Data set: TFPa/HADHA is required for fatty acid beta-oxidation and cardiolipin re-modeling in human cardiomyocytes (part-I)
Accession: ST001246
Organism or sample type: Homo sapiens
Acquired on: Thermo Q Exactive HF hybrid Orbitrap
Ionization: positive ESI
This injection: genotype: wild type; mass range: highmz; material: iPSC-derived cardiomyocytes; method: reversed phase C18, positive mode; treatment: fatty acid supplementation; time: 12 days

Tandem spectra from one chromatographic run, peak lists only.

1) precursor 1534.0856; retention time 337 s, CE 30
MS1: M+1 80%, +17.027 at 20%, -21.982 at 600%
* {790.5332, 100}
* {164.0083, 84}
* {649.5164, 73}
* {766.5354, 68}
* {120.9662, 67}
* {603.5346, 42}
* {184.0737, 27}
* {625.5142, 26}
* {747.4865, 21}
* {627.5309, 17}
* {304.2284, 15}
* {812.5148, 9}
* {304.1877, 9}
* {723.5038, 7}
* {95.0850, 7}
* {97.1017, 5}
* {540.8862, 5}
* {251.7341, 5}

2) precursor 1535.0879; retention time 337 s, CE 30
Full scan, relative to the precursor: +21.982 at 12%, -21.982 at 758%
* {164.0084, 100}
* {790.5312, 84}
* {120.9662, 79}
* {791.5379, 76}
* {766.5406, 62}
* {767.5380, 55}
* {649.5134, 54}
* {650.5222, 36}
* {603.5349, 28}
* {604.5334, 25}
* {625.5167, 24}
* {626.5200, 23}
* {184.0731, 21}
* {304.1992, 15}
* {95.0855, 12}
* {748.4811, 8}
* {1215.0896, 7}
* {121.1013, 7}

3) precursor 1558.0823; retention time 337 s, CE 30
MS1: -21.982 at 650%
* {790.5356, 100}
* {649.5167, 70}
* {164.0083, 34}
* {120.9662, 27}
* {627.5338, 26}
* {747.4950, 20}
* {341.3051, 14}
* {184.0734, 6}
* {95.0855, 5}

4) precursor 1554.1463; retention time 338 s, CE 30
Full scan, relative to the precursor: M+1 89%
* {184.0734, 100}
* {786.6014, 22}
* {86.0966, 8}

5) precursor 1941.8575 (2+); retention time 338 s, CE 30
* {790.5359, 100}
* {649.5157, 59}
* {791.5375, 41}
* {164.0085, 30}
* {812.5170, 29}
* {627.5334, 24}
* {120.9662, 22}
* {650.5203, 21}
* {747.4904, 20}
* {813.5225, 16}
* {184.0728, 12}
* {341.3048, 12}
* {628.5388, 12}
* {748.4921, 8}
* {304.2153, 7}
* {463.2229, 6}

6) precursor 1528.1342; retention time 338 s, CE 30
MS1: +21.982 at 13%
* {184.0734, 100}
* {760.5872, 27}
* {86.0963, 7}
* {304.2271, 4}

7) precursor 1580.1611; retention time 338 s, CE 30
* {184.0734, 100}
* {812.5042, 58}
* {86.0967, 11}
* {167.9788, 8}
* {304.2146, 6}
* {463.2224, 6}
* {528.2445, 5}
* {649.5193, 4}

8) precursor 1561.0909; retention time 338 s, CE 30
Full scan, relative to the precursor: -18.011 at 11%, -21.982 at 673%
* {791.5366, 100}
* {792.5422, 94}
* {164.0080, 90}
* {120.9662, 88}
* {650.5170, 71}
* {651.5232, 65}
* {790.5300, 54}
* {793.5386, 44}
* {304.2018, 42}
* {628.5347, 39}
* {649.5145, 17}
* {710.5032, 17}
* {184.0729, 16}
* {749.4991, 15}
* {629.5365, 14}
* {627.5320, 14}
* {748.5035, 13}
* {652.5190, 13}

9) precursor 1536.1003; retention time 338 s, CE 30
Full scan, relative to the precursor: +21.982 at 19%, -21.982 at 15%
* {627.5347, 100}
* {341.3050, 28}
* {95.0857, 8}
* {91.0542, 6}
* {81.0699, 5}
* {768.5520, 5}
* {119.0856, 4}
* {71.0857, 4}

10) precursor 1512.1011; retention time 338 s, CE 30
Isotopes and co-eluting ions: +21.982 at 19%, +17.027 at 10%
* {603.5348, 100}
* {627.5344, 91}
* {184.0734, 67}
* {341.3049, 24}
* {744.5859, 16}
* {95.0856, 15}
* {81.0699, 12}
* {83.0856, 8}
* {109.1013, 8}
* {97.1014, 7}
* {121.1010, 7}
* {265.2528, 6}
* {91.0542, 6}
* {71.0857, 5}
* {86.0963, 5}
* {93.0698, 5}
* {119.0857, 5}
* {768.5560, 4}

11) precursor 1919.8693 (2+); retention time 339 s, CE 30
* {790.5359, 100}
* {627.5339, 87}
* {184.0736, 57}
* {649.5172, 42}
* {791.5366, 37}
* {164.0084, 34}
* {341.3045, 31}
* {628.5422, 31}
* {603.5362, 30}
* {120.9665, 24}
* {766.5348, 24}
* {768.5500, 22}
* {650.5262, 21}
* {812.5126, 17}
* {767.5418, 16}
* {747.4880, 14}
* {792.5369, 12}
* {748.4938, 11}

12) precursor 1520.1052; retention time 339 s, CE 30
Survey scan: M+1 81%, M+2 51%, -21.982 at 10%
* {627.5339, 100}
* {363.2887, 36}
* {304.2046, 33}
* {184.0737, 31}
* {341.3054, 23}
* {611.5426, 21}
* {81.0699, 12}
* {390.2741, 12}
* {712.6818, 10}
* {95.0854, 8}
* {87.4938, 6}
* {112.4754, 6}
* {209.2021, 6}
* {109.1010, 6}
* {1381.8341, 6}
* {138.7619, 5}
* {168.8646, 5}

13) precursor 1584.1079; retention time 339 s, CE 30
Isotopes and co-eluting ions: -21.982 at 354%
* {164.0091, 100}
* {816.5493, 98}
* {817.5577, 81}
* {120.9665, 74}
* {627.5312, 73}
* {791.5348, 73}
* {790.5372, 70}
* {304.2002, 58}
* {628.5379, 58}
* {184.0737, 40}
* {676.5386, 39}
* {650.5218, 38}
* {649.5101, 32}
* {675.5277, 29}
* {773.5056, 29}
* {710.4631, 26}
* {653.5493, 22}
* {95.0856, 22}

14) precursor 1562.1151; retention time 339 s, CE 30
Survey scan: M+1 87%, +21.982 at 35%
* {653.5510, 100}
* {627.5343, 75}
* {184.0731, 19}
* {341.3052, 16}
* {81.0698, 13}
* {95.0854, 13}
* {91.0542, 10}
* {304.1972, 9}
* {109.1014, 8}
* {71.0856, 8}
* {164.0079, 8}
* {367.3195, 4}
* {119.0852, 4}
* {133.1013, 4}

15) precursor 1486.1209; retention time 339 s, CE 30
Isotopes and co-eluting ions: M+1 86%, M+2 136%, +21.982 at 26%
* {184.0735, 100}
* {718.5764, 23}
* {577.5147, 18}
* {627.5318, 16}
* {86.0966, 13}
* {304.1978, 5}

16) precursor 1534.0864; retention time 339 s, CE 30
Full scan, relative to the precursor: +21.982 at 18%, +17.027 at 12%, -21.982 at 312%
* {766.5590, 100}
* {790.5347, 77}
* {649.5178, 39}
* {164.0083, 38}
* {707.5007, 27}
* {120.9664, 26}
* {146.9819, 25}
* {603.5322, 22}
* {184.0732, 17}
* {625.5164, 15}
* {747.4925, 15}
* {86.0963, 10}
* {304.2256, 8}
* {723.4963, 8}
* {81.0700, 8}
* {95.0855, 7}
* {627.5347, 4}
* {83.0856, 4}

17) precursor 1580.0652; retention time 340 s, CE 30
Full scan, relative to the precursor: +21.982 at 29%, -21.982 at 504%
* {812.5130, 100}
* {184.0736, 60}
* {167.9801, 13}
* {790.5251, 9}
* {304.2126, 9}
* {463.2213, 8}
* {528.2459, 7}

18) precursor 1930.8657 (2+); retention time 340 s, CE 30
* {184.0738, 100}
* {790.5355, 73}
* {812.5220, 63}
* {791.5397, 35}
* {304.2111, 34}
* {766.5482, 34}
* {649.5137, 32}
* {813.5192, 27}
* {164.0077, 23}
* {788.5177, 14}
* {744.5845, 12}
* {650.5305, 12}
* {86.0967, 11}
* {627.5338, 10}
* {789.5220, 10}
* {2159.3560, 9}
* {747.4904, 8}
* {710.5291, 8}

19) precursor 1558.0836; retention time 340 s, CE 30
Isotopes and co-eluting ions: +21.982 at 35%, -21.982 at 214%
* {790.5344, 100}
* {649.5175, 52}
* {184.0732, 51}
* {627.5351, 27}
* {164.0083, 26}
* {120.9662, 24}
* {747.4982, 20}
* {813.5142, 15}
* {341.3059, 13}
* {812.5093, 12}
* {789.5162, 9}
* {304.2237, 6}
* {86.0964, 4}

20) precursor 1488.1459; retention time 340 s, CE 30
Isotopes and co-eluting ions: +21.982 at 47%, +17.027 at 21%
* {184.0735, 100}
* {744.5900, 17}
* {86.0964, 9}
* {603.5348, 8}
* {125.0000, 5}

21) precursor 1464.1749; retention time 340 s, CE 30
* {184.0734, 100}
* {720.5919, 15}
* {86.0965, 10}
* {1464.1737, 7}
* {744.5896, 6}
* {124.9997, 4}

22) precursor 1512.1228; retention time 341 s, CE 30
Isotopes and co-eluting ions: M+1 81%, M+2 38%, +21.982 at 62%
* {184.0734, 100}
* {603.5348, 29}
* {627.5357, 24}
* {744.5905, 22}
* {86.0965, 14}
* {304.2136, 9}
* {767.5659, 7}
* {768.5675, 7}
* {146.9818, 6}

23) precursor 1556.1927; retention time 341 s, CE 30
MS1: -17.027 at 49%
* {184.0735, 100}
* {86.0966, 14}
* {125.0003, 7}
* {185.0769, 6}
* {744.5955, 6}
* {812.6142, 5}
* {813.6117, 4}
* {745.5865, 4}
* {304.2249, 4}

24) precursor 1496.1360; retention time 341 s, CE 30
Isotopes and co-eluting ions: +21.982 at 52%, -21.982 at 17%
* {184.0735, 100}
* {603.5343, 40}
* {744.5901, 31}
* {389.3059, 18}
* {86.0968, 8}
* {304.1921, 4}

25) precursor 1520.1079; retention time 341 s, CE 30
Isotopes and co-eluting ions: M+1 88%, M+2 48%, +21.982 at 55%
* {184.0733, 100}
* {627.5352, 87}
* {767.5571, 46}
* {389.3043, 40}
* {146.9817, 34}
* {304.2007, 31}
* {86.0962, 31}
* {768.5683, 17}
* {341.3044, 17}
* {164.0081, 16}
* {708.4971, 13}
* {710.3027, 11}
* {120.9664, 11}
* {364.2586, 10}
* {279.2690, 9}
* {95.0857, 9}
* {94.1441, 8}
* {710.1656, 8}

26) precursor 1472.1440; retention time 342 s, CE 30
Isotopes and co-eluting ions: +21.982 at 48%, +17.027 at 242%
* {184.0735, 100}
* {720.5883, 18}
* {86.0966, 7}
* {304.2211, 5}

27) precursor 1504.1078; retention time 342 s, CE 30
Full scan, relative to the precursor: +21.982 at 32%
* {389.3052, 100}
* {184.0736, 36}
* {364.2611, 35}
* {81.0699, 12}
* {611.5388, 12}
* {95.0857, 10}
* {266.2847, 10}
* {93.0701, 9}
* {79.0544, 7}
* {121.1010, 7}
* {752.5609, 7}
* {91.0545, 6}
* {107.0853, 6}
* {304.2039, 6}
* {105.0698, 5}
* {279.2679, 5}
* {119.0854, 4}
* {109.1011, 4}

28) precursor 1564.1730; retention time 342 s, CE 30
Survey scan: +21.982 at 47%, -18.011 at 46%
* {184.0735, 100}
* {812.6260, 10}
* {86.0966, 10}
* {813.6274, 9}
* {185.0769, 6}

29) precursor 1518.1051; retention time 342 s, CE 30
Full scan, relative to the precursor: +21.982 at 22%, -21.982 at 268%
* {184.0736, 100}
* {766.5591, 97}
* {146.9821, 55}
* {164.0088, 42}
* {774.5379, 42}
* {707.4993, 31}
* {86.0964, 31}
* {120.9661, 30}
* {304.2086, 24}
* {625.5153, 21}
* {603.5338, 17}
* {279.2681, 14}
* {731.4909, 12}
* {81.0700, 9}
* {95.0856, 7}
* {723.4938, 6}
* {986.1664, 5}
* {614.0839, 4}

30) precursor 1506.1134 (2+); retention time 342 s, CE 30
* {389.3054, 100}
* {390.3087, 66}
* {364.2601, 52}
* {184.0735, 49}
* {365.2647, 29}
* {753.5612, 22}
* {391.3128, 18}
* {95.0855, 14}
* {612.5453, 13}
* {81.0698, 12}
* {611.5374, 11}
* {752.5555, 10}
* {754.5618, 10}
* {93.0699, 9}
* {266.2839, 7}
* {107.0856, 7}
* {304.2236, 6}
* {91.0541, 4}

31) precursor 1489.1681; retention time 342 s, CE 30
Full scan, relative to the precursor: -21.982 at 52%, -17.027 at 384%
* {184.0733, 100}
* {603.5348, 19}
* {604.5358, 14}
* {744.5904, 11}
* {86.0963, 10}
* {745.5895, 8}
* {304.2241, 7}
* {185.0764, 6}

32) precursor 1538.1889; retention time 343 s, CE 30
* {184.0735, 100}
* {86.0964, 11}
* {185.0769, 7}
* {794.6017, 7}
* {795.6082, 6}
* {304.1950, 5}

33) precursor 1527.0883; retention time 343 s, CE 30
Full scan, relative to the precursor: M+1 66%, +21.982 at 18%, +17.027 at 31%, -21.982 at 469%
* {184.0734, 100}
* {774.5397, 98}
* {775.5423, 92}
* {164.0085, 52}
* {120.9662, 39}
* {731.4998, 34}
* {304.2150, 26}
* {732.4984, 22}
* {633.5225, 16}
* {634.5298, 15}
* {279.2681, 7}
* {81.0699, 7}
* {95.0851, 7}
* {491.2528, 6}
* {611.5443, 6}
* {651.5291, 5}
* {927.5336, 5}
* {86.0966, 5}

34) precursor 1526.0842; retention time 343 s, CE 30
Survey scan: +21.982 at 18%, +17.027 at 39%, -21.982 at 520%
* {774.5388, 100}
* {184.0731, 48}
* {731.4984, 31}
* {120.9664, 26}
* {164.0082, 24}
* {633.5213, 13}
* {491.2549, 7}
* {304.2246, 5}
* {279.2688, 4}
* {86.0968, 4}

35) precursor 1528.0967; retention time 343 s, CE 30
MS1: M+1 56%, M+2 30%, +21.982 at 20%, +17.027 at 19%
* {184.0735, 100}
* {775.5446, 48}
* {776.5552, 35}
* {120.9662, 34}
* {774.5405, 33}
* {164.0082, 28}
* {304.2112, 27}
* {385.2741, 20}
* {389.3038, 19}
* {732.5015, 18}
* {81.0698, 11}
* {731.4958, 8}
* {712.2486, 8}
* {279.2672, 7}
* {635.5297, 6}
* {491.2501, 6}
* {95.0854, 6}
* {185.0783, 5}

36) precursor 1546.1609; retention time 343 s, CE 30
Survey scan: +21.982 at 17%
* {184.0735, 100}
* {794.6092, 19}
* {86.0968, 10}
* {124.9996, 5}

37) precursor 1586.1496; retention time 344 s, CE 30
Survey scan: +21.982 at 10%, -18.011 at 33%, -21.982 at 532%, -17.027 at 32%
* {835.6027, 100}
* {146.9823, 93}
* {834.6021, 87}
* {184.0737, 86}
* {651.5317, 44}
* {304.1956, 36}
* {86.0964, 35}
* {652.5342, 35}
* {776.5192, 18}
* {775.5243, 18}
* {1423.9419, 10}
* {904.8266, 9}
* {96.3558, 9}
* {200.1181, 8}
* {107.2430, 8}
* {446.3035, 8}
* {120.6441, 8}
* {71.5862, 7}

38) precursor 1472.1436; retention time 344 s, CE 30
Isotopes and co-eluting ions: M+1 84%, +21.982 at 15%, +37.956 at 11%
* {184.0735, 100}
* {720.5898, 23}
* {86.0966, 6}

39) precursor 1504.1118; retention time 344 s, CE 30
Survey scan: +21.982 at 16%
* {389.3052, 100}
* {364.2613, 37}
* {611.5403, 12}
* {81.0700, 10}
* {95.0856, 9}
* {93.0701, 9}
* {266.2845, 9}
* {121.1013, 7}
* {752.5585, 7}
* {279.2687, 7}
* {79.0543, 7}
* {91.0544, 6}
* {107.0856, 5}
* {119.0856, 5}
* {135.1169, 4}
* {109.1013, 4}
* {105.0702, 4}

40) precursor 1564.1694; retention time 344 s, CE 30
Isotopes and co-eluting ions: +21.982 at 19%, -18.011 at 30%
* {184.0735, 100}
* {86.0966, 10}
* {813.6234, 9}
* {812.6214, 8}
* {185.0767, 7}
* {124.9999, 4}

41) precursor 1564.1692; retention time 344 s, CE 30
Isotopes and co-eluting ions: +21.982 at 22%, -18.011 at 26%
* {184.0735, 100}
* {812.6221, 14}
* {86.0965, 9}
* {124.9999, 5}

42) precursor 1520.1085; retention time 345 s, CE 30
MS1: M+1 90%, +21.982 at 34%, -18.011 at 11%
* {768.5863, 100}
* {184.0736, 65}
* {627.5344, 54}
* {709.5120, 38}
* {389.3044, 38}
* {146.9814, 31}
* {86.0965, 24}
* {304.2182, 19}
* {563.5384, 19}
* {164.0086, 14}
* {585.5218, 13}
* {120.9661, 12}
* {341.3057, 12}
* {83.0857, 7}
* {767.5411, 7}
* {95.0854, 7}
* {364.2593, 6}
* {97.1011, 6}

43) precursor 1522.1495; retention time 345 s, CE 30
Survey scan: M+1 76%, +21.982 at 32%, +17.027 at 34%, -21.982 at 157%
* {184.0735, 100}
* {770.6063, 17}
* {629.5500, 16}
* {86.0963, 11}
* {389.3052, 10}
* {81.0700, 7}
* {304.2017, 6}
* {769.5892, 6}

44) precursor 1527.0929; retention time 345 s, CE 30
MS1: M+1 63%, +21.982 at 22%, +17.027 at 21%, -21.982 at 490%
* {774.5400, 100}
* {775.5410, 93}
* {164.0085, 43}
* {184.0737, 39}
* {120.9661, 38}
* {731.4998, 31}
* {732.5001, 23}
* {304.1951, 10}
* {633.5233, 10}
* {634.5244, 9}
* {279.2682, 9}
* {81.0701, 8}
* {389.3047, 5}
* {95.0856, 4}
* {491.2515, 4}

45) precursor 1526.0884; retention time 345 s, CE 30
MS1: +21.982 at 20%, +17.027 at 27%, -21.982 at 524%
* {774.5409, 100}
* {731.5001, 35}
* {184.0736, 33}
* {164.0086, 29}
* {120.9663, 22}
* {633.5209, 15}
* {279.2687, 9}
* {491.2543, 6}

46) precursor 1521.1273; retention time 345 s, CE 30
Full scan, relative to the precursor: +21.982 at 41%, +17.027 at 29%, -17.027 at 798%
* {768.5865, 100}
* {184.0738, 94}
* {769.5925, 92}
* {709.5148, 56}
* {146.9817, 46}
* {86.0966, 44}
* {710.5172, 37}
* {628.5358, 35}
* {389.3041, 32}
* {627.5299, 31}
* {304.2268, 26}
* {97.1010, 25}
* {83.0856, 23}
* {390.3073, 11}
* {712.1014, 10}
* {341.3022, 9}
* {71.0856, 9}
* {766.5544, 8}

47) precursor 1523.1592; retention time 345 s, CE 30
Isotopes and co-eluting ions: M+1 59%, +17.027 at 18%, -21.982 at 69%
* {184.0736, 100}
* {304.2100, 14}
* {770.5923, 13}
* {796.5189, 12}
* {771.6024, 10}
* {629.5494, 10}
* {630.5544, 9}
* {389.3044, 9}
* {86.0961, 5}
* {712.7659, 5}
* {185.0761, 5}

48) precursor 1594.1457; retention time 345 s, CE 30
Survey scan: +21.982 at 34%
* {389.3060, 100}
* {390.3108, 41}
* {364.2622, 39}
* {304.2280, 17}
* {304.1873, 12}
* {95.0854, 11}
* {91.0543, 9}
* {184.0732, 9}
* {612.5359, 9}
* {81.0702, 8}
* {79.0541, 8}
* {121.1011, 8}
* {93.0698, 8}
* {365.2641, 7}
* {658.5856, 7}
* {657.5852, 7}
* {611.5356, 7}
* {266.2856, 6}

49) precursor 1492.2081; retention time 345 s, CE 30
* {184.0734, 100}
* {746.6053, 18}
* {86.0965, 9}
* {1492.1992, 7}
* {124.9999, 5}
* {304.2209, 4}

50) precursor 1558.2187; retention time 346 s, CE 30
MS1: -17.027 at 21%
* {184.0736, 100}
* {86.0964, 12}
* {304.2031, 9}
* {746.5984, 9}
* {747.6050, 7}
* {124.9996, 7}
* {185.0774, 6}

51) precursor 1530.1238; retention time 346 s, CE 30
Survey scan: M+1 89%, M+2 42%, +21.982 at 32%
* {389.3057, 100}
* {184.0741, 33}
* {304.2038, 25}
* {390.2768, 21}
* {364.2619, 19}
* {81.0697, 10}
* {93.0699, 7}
* {95.0853, 7}
* {91.0537, 7}
* {611.5361, 6}
* {83.0860, 5}
* {344.7198, 5}
* {1086.0813, 4}
* {346.9268, 4}
* {91.6806, 4}
* {79.0539, 4}
* {140.7511, 4}
* {149.6933, 4}

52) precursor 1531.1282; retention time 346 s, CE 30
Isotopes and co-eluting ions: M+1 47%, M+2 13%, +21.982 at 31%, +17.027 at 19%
* {389.3061, 100}
* {184.0732, 46}
* {304.2091, 38}
* {390.3100, 18}
* {81.0699, 11}
* {93.0699, 11}
* {95.0849, 10}
* {1463.7615, 10}
* {121.1013, 10}
* {158.6652, 9}
* {446.5611, 9}
* {637.5512, 8}
* {673.6008, 8}
* {638.5567, 8}
* {73.2263, 8}
* {107.8080, 8}
* {149.2729, 7}

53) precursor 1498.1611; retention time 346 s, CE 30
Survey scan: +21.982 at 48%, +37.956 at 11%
* {184.0736, 100}
* {747.6105, 15}
* {746.6057, 15}
* {86.0964, 8}
* {185.0764, 6}
* {124.9998, 5}

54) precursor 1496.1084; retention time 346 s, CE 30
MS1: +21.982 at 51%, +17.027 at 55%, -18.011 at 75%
* {603.5343, 100}
* {184.0733, 91}
* {389.3047, 55}
* {304.2031, 42}
* {364.2607, 16}
* {95.0856, 14}
* {712.0534, 11}
* {185.0765, 9}
* {796.3571, 9}
* {744.5781, 8}
* {562.4727, 8}
* {253.2582, 8}
* {154.8533, 8}
* {212.9622, 7}

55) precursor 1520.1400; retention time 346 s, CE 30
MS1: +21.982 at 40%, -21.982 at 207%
* {768.5883, 100}
* {709.5164, 43}
* {146.9811, 33}
* {184.0741, 29}
* {86.0967, 25}
* {563.5378, 20}
* {97.1012, 19}
* {304.2272, 10}
* {71.0857, 7}
* {627.5343, 7}
* {585.5184, 6}
* {1325.7648, 6}
* {710.5055, 5}
* {957.9314, 5}
* {148.9189, 5}
* {682.1751, 5}
* {79.9888, 5}
* {422.6929, 4}

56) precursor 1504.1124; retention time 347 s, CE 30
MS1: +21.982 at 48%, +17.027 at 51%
* {389.3056, 100}
* {364.2620, 35}
* {611.5377, 15}
* {304.1995, 14}
* {81.0700, 7}
* {184.0733, 6}
* {752.5623, 6}
* {95.0856, 6}
* {266.2843, 5}
* {93.0699, 5}
* {279.2694, 4}
* {121.1012, 4}

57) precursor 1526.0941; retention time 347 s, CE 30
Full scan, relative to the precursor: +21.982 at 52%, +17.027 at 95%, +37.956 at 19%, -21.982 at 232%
* {184.0730, 100}
* {775.5402, 78}
* {304.2268, 65}
* {774.5421, 42}
* {120.9662, 36}
* {164.0087, 26}
* {972.5767, 20}
* {979.1121, 20}
* {73.8803, 20}
* {462.6058, 19}
* {361.6111, 19}
* {957.1830, 19}
* {463.3023, 18}
* {165.3118, 17}
* {292.2513, 17}
* {266.8810, 17}
* {304.5013, 17}
* {79.0542, 16}

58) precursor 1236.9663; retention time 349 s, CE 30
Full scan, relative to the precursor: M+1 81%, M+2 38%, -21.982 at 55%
* {685.4364, 100}
* {574.5172, 52}
* {304.2210, 5}

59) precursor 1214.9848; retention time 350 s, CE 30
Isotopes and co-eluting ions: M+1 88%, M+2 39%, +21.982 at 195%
* {264.2687, 100}
* {534.5248, 48}
* {282.2784, 12}
* {252.2687, 11}
* {304.2062, 7}
* {516.5128, 6}

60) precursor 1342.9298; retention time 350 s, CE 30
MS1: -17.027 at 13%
* {495.2661, 100}
* {663.4532, 73}
* {551.3273, 51}
* {607.3915, 49}
* {439.2034, 38}
* {304.2218, 15}
* {383.1431, 6}
* {798.5695, 4}
* {1325.5691, 4}

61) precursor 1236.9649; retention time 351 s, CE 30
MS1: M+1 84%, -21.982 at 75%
* {685.4358, 100}
* {574.5168, 62}

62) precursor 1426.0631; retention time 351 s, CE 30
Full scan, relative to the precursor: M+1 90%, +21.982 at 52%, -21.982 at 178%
* {724.5265, 100}
* {681.4840, 30}
* {164.0081, 25}
* {120.9662, 18}
* {304.2235, 8}
* {81.0699, 4}
* {279.2696, 4}
* {583.5103, 4}

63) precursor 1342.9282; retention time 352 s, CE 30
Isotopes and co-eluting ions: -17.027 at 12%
* {663.4530, 100}
* {495.2655, 78}
* {607.3924, 61}
* {551.3278, 61}
* {439.2003, 26}
* {304.1912, 14}
* {304.2300, 13}
* {427.8218, 7}
* {446.8319, 6}
* {383.1395, 6}

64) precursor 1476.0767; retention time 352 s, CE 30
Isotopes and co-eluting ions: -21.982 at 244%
* {774.5416, 100}
* {724.5219, 41}
* {731.5013, 34}
* {120.9662, 32}
* {164.0081, 28}
* {633.5220, 17}
* {681.4818, 15}
* {304.2219, 11}
* {184.0738, 7}
* {463.2197, 6}
* {710.2151, 5}
* {279.2677, 4}

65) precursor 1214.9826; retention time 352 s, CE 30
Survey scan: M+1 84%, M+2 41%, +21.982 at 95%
* {264.2683, 100}
* {534.5230, 59}
* {304.2072, 24}
* {282.2793, 10}
* {710.4383, 9}
* {416.3474, 7}
* {327.9522, 6}
* {1097.7035, 6}
* {344.8270, 5}

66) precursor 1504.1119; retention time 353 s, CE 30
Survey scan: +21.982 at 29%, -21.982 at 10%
* {361.2734, 100}
* {392.2932, 63}
* {611.5394, 19}
* {95.0855, 18}
* {294.3157, 15}
* {81.0701, 14}
* {93.0700, 14}
* {119.0860, 14}
* {304.2057, 13}
* {752.5538, 12}
* {91.0542, 12}
* {105.0703, 11}
* {307.3005, 11}
* {131.0862, 10}
* {79.0544, 10}
* {203.1801, 10}
* {121.1014, 9}
* {133.1013, 9}

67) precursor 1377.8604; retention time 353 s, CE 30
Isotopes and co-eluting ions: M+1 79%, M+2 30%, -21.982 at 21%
* {1377.8573, 100}
* {1012.7235, 64}
* {388.1169, 10}
* {850.6688, 9}
* {304.2290, 7}
* {1174.7722, 6}
* {365.1051, 5}
* {304.1884, 4}
* {313.2733, 3}
* {153.0903, 3}
* {226.0686, 3}

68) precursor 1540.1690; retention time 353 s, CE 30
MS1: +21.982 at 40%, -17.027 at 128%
* {184.0736, 100}
* {838.6476, 14}
* {629.5502, 12}
* {86.0964, 7}
* {304.1952, 7}

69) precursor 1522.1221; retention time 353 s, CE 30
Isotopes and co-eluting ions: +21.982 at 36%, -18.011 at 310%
* {629.5500, 100}
* {361.2749, 28}
* {392.2910, 18}
* {81.0700, 11}
* {304.2247, 11}
* {95.0856, 9}
* {184.0738, 9}
* {611.5376, 4}
* {93.0702, 4}

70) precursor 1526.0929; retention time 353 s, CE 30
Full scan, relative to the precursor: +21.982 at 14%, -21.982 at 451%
* {774.5412, 100}
* {775.5456, 82}
* {731.4969, 42}
* {120.9661, 38}
* {164.0084, 35}
* {732.4985, 29}
* {304.2071, 21}
* {634.5246, 18}
* {633.5185, 16}
* {184.0733, 8}
* {463.2222, 7}
* {307.2987, 7}
* {612.5352, 5}
* {712.8132, 4}
* {81.0700, 4}
* {702.7058, 4}
* {1491.4445, 4}

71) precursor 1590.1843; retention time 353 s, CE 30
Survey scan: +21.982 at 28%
* {184.0736, 100}
* {838.6402, 18}
* {86.0968, 8}
* {304.2076, 6}

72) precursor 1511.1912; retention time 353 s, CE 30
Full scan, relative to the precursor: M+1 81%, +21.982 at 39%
* {184.0735, 100}
* {86.0966, 9}
* {759.6343, 7}

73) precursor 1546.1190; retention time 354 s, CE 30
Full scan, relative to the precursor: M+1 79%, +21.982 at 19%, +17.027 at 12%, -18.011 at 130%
* {653.5479, 100}
* {184.0738, 39}
* {304.2189, 36}
* {361.2736, 19}
* {164.0090, 12}
* {220.2219, 10}
* {392.2951, 10}
* {774.5439, 10}
* {551.1634, 10}
* {242.7815, 9}
* {161.8989, 8}
* {107.0856, 8}
* {150.9794, 8}
* {90.0836, 8}

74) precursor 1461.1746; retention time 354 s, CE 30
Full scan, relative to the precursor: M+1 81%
* {184.0735, 100}
* {759.6340, 9}
* {86.0964, 6}
